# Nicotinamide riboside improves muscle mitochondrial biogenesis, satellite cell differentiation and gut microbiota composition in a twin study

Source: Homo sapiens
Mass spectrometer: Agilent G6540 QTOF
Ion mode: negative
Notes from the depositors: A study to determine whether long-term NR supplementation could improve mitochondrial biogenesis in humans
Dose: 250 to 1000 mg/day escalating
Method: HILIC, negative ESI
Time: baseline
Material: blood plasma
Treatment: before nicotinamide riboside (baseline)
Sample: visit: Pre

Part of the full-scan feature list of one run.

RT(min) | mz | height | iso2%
5.04 | 430.993 | 8.9e2 | -
5.04 | 368.991 | 8.4e2 | -
5.05 | 602.994 | 9.6e2 | -
5.05 | 531.000 | 8.8e2 | -
5.06 | 338.998 | 8.4e2 | -
5.06 | 670.992 | 8.3e2 | -
5.07 | 452.999 | 9.5e2 | -
5.07 | 616.997 | 8.9e2 | -
5.09 | 341.000 | 9.2e2 | -
5.09 | 322.994 | 8.8e2 | -
5.09 | 320.998 | 8.6e2 | -
5.10 | 867.011 | 8.5e2 | -
5.11 | 538.998 | 8.9e2 | -
5.12 | 506.999 | 1.1e3 | -
5.12 | 330.995 | 9.3e2 | -
5.12 | 458.988 | 9.1e2 | -
5.12 | 470.994 | 9.1e2 | -
5.12 | 483.000 | 8.3e2 | -
5.13 | 515.001 | 9.7e2 | -
5.13 | 567.006 | 8.1e2 | -
5.13 | 360.993 | 8.1e2 | -
5.13 | 508.995 | 8.1e2 | -
5.14 | 342.986 | 9.5e2 | -
5.14 | 511.000 | 9.2e2 | -
5.14 | 594.988 | 8.7e2 | -
5.15 | 368.995 | 9.2e2 | -
5.15 | 449.004 | 9.1e2 | -
5.15 | 416.996 | 9.1e2 | -
5.16 | 274.993 | 9.4e2 | -
5.16 | 394.979 | 8.6e2 | -
5.16 | 236.997 | 8.1e2 | -
5.17 | 537.002 | 9.2e2 | -
5.17 | 250.995 | 8.6e2 | -
5.17 | 746.993 | 8.5e2 | -
5.18 | 658.999 | 8.9e2 | -
5.19 | 562.997 | 1.0e3 | -
5.19 | 296.996 | 9.1e2 | -
5.19 | 518.995 | 8.9e2 | -
5.19 | 608.997 | 8.7e2 | -
5.19 | 576.995 | 8.4e2 | -
5.19 | 336.988 | 8.3e2 | -
5.19 | 404.998 | 8.1e2 | -
5.20 | 394.987 | 1.0e3 | -
5.20 | 488.994 | 9.2e2 | -
5.20 | 382.997 | 9.2e2 | -
5.20 | 502.997 | 8.4e2 | -
5.20 | 660.997 | 8.2e2 | -
5.20 | 711.008 | 8.1e2 | -
5.20 | 595.001 | 8.0e2 | -
5.21 | 582.998 | 1.1e3 | -
5.21 | 508.996 | 9.7e2 | -
5.21 | 332.998 | 8.7e2 | -
5.21 | 242.989 | 8.7e2 | -
5.21 | 751.004 | 8.6e2 | -
5.21 | 384.993 | 8.5e2 | -
5.21 | 665.000 | 8.1e2 | -
5.22 | 432.999 | 1.1e3 | -
5.22 | 426.990 | 9.0e2 | -
5.22 | 373.000 | 8.4e2 | -
5.22 | 699.008 | 8.1e2 | -
5.22 | 449.002 | 7.9e2 | -
5.22 | 654.994 | 7.9e2 | -
5.23 | 208.984 | 1.1e3 | -
5.23 | 568.999 | 1.1e3 | -
5.23 | 498.998 | 1.0e3 | -
5.23 | 612.998 | 9.9e2 | -
5.23 | 480.991 | 9.2e2 | -
5.23 | 256.987 | 8.8e2 | -
5.23 | 637.002 | 8.2e2 | -
5.24 | 544.996 | 9.8e2 | -
5.24 | 584.997 | 8.6e2 | -
5.24 | 254.990 | 8.1e2 | -
5.24 | 529.004 | 7.9e2 | -
5.24 | 631.000 | 7.9e2 | -
5.25 | 368.992 | 1.2e3 | -
5.25 | 94.995 | 1.1e3 | -
5.25 | 280.984 | 1.1e3 | -
5.25 | 248.054 | 1.1e3 | -
5.25 | 473.001 | 1.1e3 | -
5.25 | 366.999 | 1.1e3 | -
5.25 | 572.996 | 1.1e3 | -
5.25 | 540.994 | 1.1e3 | -
5.25 | 192.991 | 1.1e3 | -
5.25 | 534.995 | 9.7e2 | -
5.25 | 709.001 | 9.7e2 | -
5.25 | 304.992 | 9.3e2 | -
5.25 | 647.000 | 9.2e2 | -
5.25 | 314.992 | 8.7e2 | -
5.25 | 1033.995 | 8.4e2 | -
5.25 | 570.995 | 8.4e2 | -
5.25 | 597.003 | 7.9e2 | -
5.27 | 504.999 | 1.1e3 | -
5.27 | 410.992 | 1.0e3 | -
5.27 | 400.997 | 1.0e3 | -
5.27 | 568.989 | 8.8e2 | -
5.27 | 586.997 | 8.3e2 | -
5.27 | 360.996 | 8.1e2 | -
5.28 | 416.997 | 1.0e3 | -
5.28 | 601.001 | 8.8e2 | -
5.28 | 392.990 | 8.5e2 | -
5.29 | 259.001 | 1.2e3 | -
5.29 | 394.983 | 1.2e3 | -
5.29 | 450.992 | 1.0e3 | -
5.29 | 615.000 | 9.7e2 | -
5.29 | 551.002 | 9.5e2 | -
5.29 | 454.997 | 9.5e2 | -
5.29 | 398.992 | 8.8e2 | -
5.30 | 338.995 | 1.1e3 | -
5.30 | 307.000 | 1.1e3 | -
5.30 | 501.000 | 1.1e3 | -
5.30 | 605.001 | 1.0e3 | -
5.30 | 101.024 | 9.9e2 | -
5.30 | 691.001 | 9.9e2 | -
5.30 | 580.997 | 8.3e2 | -
5.30 | 522.993 | 8.2e2 | -
5.31 | 324.992 | 1.2e3 | -
5.31 | 522.998 | 1.1e3 | -
5.31 | 262.992 | 1.1e3 | -
5.31 | 436.996 | 1.0e3 | -
5.31 | 485.002 | 8.8e2 | -
5.31 | 688.997 | 8.0e2 | -
5.31 | 669.002 | 8.0e2 | -
5.32 | 275.058 | 1.1e3 | -
5.32 | 180.988 | 1.0e3 | -
5.32 | 378.995 | 9.9e2 | -
5.32 | 512.997 | 9.4e2 | -
5.32 | 648.998 | 8.9e2 | -
5.32 | 118.993 | 8.7e2 | -
5.32 | 456.995 | 8.6e2 | -
5.32 | 430.994 | 8.3e2 | -
5.32 | 102.957 | 8.0e2 | -
5.33 | 105.019 | 9.9e2 | -
5.33 | 384.994 | 8.7e2 | -
5.33 | 420.995 | 8.7e2 | -
5.33 | 131.035 | 8.6e2 | -
5.33 | 364.991 | 8.6e2 | -
5.33 | 373.003 | 8.5e2 | -
5.33 | 334.996 | 8.3e2 | -
5.33 | 465.000 | 8.2e2 | -
5.33 | 316.948 | 8.2e2 | -
5.33 | 677.007 | 8.1e2 | -
5.34 | 61.988 | 1.1e3 | -
5.34 | 557.001 | 9.0e2 | -
5.34 | 515.000 | 8.3e2 | -
5.34 | 370.991 | 8.2e2 | -
5.34 | 654.997 | 8.2e2 | -
5.34 | 596.998 | 8.0e2 | -
5.34 | 713.003 | 7.9e2 | -
5.35 | 59.014 | 1.1e3 | -
5.35 | 423.000 | 1.1e3 | -
5.35 | 338.991 | 9.5e2 | -
5.35 | 578.999 | 8.8e2 | -
5.35 | 575.001 | 8.4e2 | -
5.35 | 705.000 | 8.2e2 | -
5.35 | 475.002 | 7.9e2 | -
5.36 | 340.999 | 1.1e3 | -
5.36 | 368.993 | 1.1e3 | -
5.36 | 506.996 | 9.8e2 | -
5.36 | 388.996 | 8.9e2 | -
5.36 | 336.994 | 8.7e2 | -
5.36 | 403.000 | 8.1e2 | -
5.37 | 438.996 | 9.6e2 | -
5.37 | 444.984 | 9.5e2 | -
5.37 | 561.003 | 8.4e2 | -
5.37 | 318.991 | 8.3e2 | -
5.38 | 130.993 | 1.2e3 | -
5.38 | 268.987 | 1.1e3 | -
5.38 | 517.004 | 9.5e2 | -
5.38 | 432.995 | 8.2e2 | -
5.38 | 611.001 | 8.0e2 | -
5.39 | 434.996 | 9.8e2 | -
5.39 | 426.992 | 8.7e2 | -
5.39 | 629.003 | 8.5e2 | -
5.39 | 274.993 | 8.5e2 | -
5.39 | 252.992 | 8.4e2 | -
5.40 | 396.994 | 1.2e3 | -
5.41 | 325.056 | 1.2e3 | -
5.41 | 366.109 | 1.2e3 | -
5.41 | 440.996 | 1.0e3 | -
5.41 | 458.994 | 9.8e2 | -
5.41 | 368.110 | 9.1e2 | -
5.41 | 526.989 | 8.9e2 | -
5.41 | 289.007 | 8.8e2 | -
5.41 | 593.000 | 8.2e2 | -
5.41 | 380.996 | 8.0e2 | -
5.42 | 356.992 | 9.3e2 | -
5.42 | 510.997 | 8.4e2 | -
5.42 | 452.994 | 8.2e2 | -
5.42 | 560.994 | 8.0e2 | -
5.43 | 799.003 | 9.7e2 | -
5.43 | 512.994 | 9.6e2 | -
5.43 | 426.984 | 9.1e2 | -
5.43 | 533.000 | 8.2e2 | -
5.43 | 618.999 | 7.9e2 | -
5.44 | 490.997 | 1.2e3 | -
5.44 | 462.995 | 9.0e2 | -
5.44 | 442.992 | 8.7e2 | -
5.44 | 658.996 | 8.2e2 | -
5.44 | 590.993 | 8.2e2 | -
5.44 | 382.993 | 8.1e2 | -
